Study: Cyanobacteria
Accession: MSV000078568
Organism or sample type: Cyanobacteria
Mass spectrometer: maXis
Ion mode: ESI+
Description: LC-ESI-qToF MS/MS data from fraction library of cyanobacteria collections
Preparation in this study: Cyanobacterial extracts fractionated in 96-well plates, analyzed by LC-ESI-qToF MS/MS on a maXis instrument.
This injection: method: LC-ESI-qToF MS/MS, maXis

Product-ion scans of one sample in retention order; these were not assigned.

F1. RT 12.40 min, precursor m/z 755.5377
- Abundant: 117.045, 215.134, 299.269, 329.293, 441.469, 443.425, 513.532
- Less abundant: 182.032, 217.184, 241.949, 258.310, 270.278, 273.238, 301.352, 302.362, 307.081, 342.365, 355.428, 433.147, 442.468, 481.484, 482.480, 541.579, 541.676, 686.792, 710.711, 753.852, 753.896

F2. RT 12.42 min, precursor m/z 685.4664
- Abundant: 227.059, 353.075, 363.100, 495.804, 577.715, 682.853, 683.701
- Less abundant: 183.183, 244.077, 319.021, 338.402, 345.400, 440.425, 485.218, 510.802, 542.746, 567.179, 599.317, 616.828, 619.838, 651.716, 659.050, 667.854, 671.956

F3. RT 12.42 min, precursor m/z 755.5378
- Abundant: 215.132, 299.265, 441.470
- Less abundant: 144.088, 145.061, 217.184, 227.063, 263.251, 300.275, 301.352, 302.355, 309.703, 329.293, 353.076, 359.278, 363.101, 416.374, 450.529, 457.434, 482.487, 483.492, 513.522, 584.638, 686.769, 711.716, 737.856, 751.852, 753.999

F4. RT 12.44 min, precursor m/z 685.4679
- Abundant: 685.768

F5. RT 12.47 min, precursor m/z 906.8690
- Abundant: 227.060
- Less abundant: 159.042, 363.101, 499.144, 567.159, 635.173, 685.758, 703.205
- Low abundance: 229.062, 241.184, 244.053, 248.291, 253.009, 364.106, 365.097, 431.114, 439.362, 449.139, 489.450, 502.476, 568.246, 575.597, 581.497, 686.765, 771.229, 773.242, 802.003, 904.259

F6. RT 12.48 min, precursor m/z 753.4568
- Abundant: 685.763, 686.768
- Less abundant: 711.723
- Low abundance: 159.047, 227.060, 229.066, 271.188, 299.264, 300.060, 329.409, 344.010, 360.396, 363.097, 405.109, 433.134, 479.159, 555.594, 619.726, 620.715, 625.668, 625.733, 687.759, 710.728, 712.739, 727.836, 751.819, 751.868, 751.928

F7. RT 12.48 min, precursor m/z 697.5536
- Abundant: 159.039, 227.059, 363.101, 431.122, 663.774
- Less abundant: 421.042, 423.093, 425.334, 426.090, 495.507, 496.494, 499.146, 551.632, 567.160, 615.874, 677.199, 694.482, 694.827, 694.907, 695.805, 695.876

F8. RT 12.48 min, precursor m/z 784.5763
- Abundant: 122.155
- Less abundant: 123.150, 125.149, 227.060, 431.113, 551.590, 663.754, 685.765, 686.763
- Low abundance: 106.114, 118.144, 122.092, 124.147, 159.039, 176.033, 205.170, 319.010, 319.263, 363.090, 443.072, 465.152, 473.133, 518.592, 567.160, 583.164, 608.883, 688.812, 761.188

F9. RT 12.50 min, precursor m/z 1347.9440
- Abundant: 685.597, 686.603
- Less abundant: 687.602
- Low abundance: 688.608

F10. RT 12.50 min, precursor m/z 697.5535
- Abundant: 227.004, 431.021
- Less abundant: 134.011, 159.000, 217.977, 218.974, 229.011, 295.005, 311.374, 357.230, 363.005, 371.245, 375.411, 384.236, 426.397, 460.944, 495.373, 499.028, 558.609, 590.641, 627.603, 629.537, 664.621, 683.066, 693.668, 694.624, 695.116, 695.673

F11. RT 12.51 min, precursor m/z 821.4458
- Abundant: 685.600, 686.602
- Less abundant: 161.146, 227.007, 499.380, 625.529, 687.595, 777.670, 818.785
- Low abundance: 162.154, 163.153, 201.002, 203.077, 213.998, 295.012, 327.193, 395.275, 431.009, 460.269, 481.353, 499.017, 613.528, 627.515, 685.691, 686.056, 689.878, 737.670, 756.704

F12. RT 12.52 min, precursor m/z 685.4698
- Abundant: 685.469

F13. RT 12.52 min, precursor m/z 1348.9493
- Abundant: 685.466, 686.470
- Less abundant: 687.470
- Low abundance: 1348.955

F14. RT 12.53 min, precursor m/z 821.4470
- Abundant: 685.466, 686.470
- Less abundant: 161.117, 226.962, 499.281, 500.319, 625.396, 687.470, 755.538, 777.535
- Low abundance: 131.021, 135.096, 157.088, 159.844, 162.140, 243.030, 252.893, 369.168, 388.164, 498.927, 521.290, 611.381, 624.304, 624.861, 626.400, 686.211, 770.888, 821.438
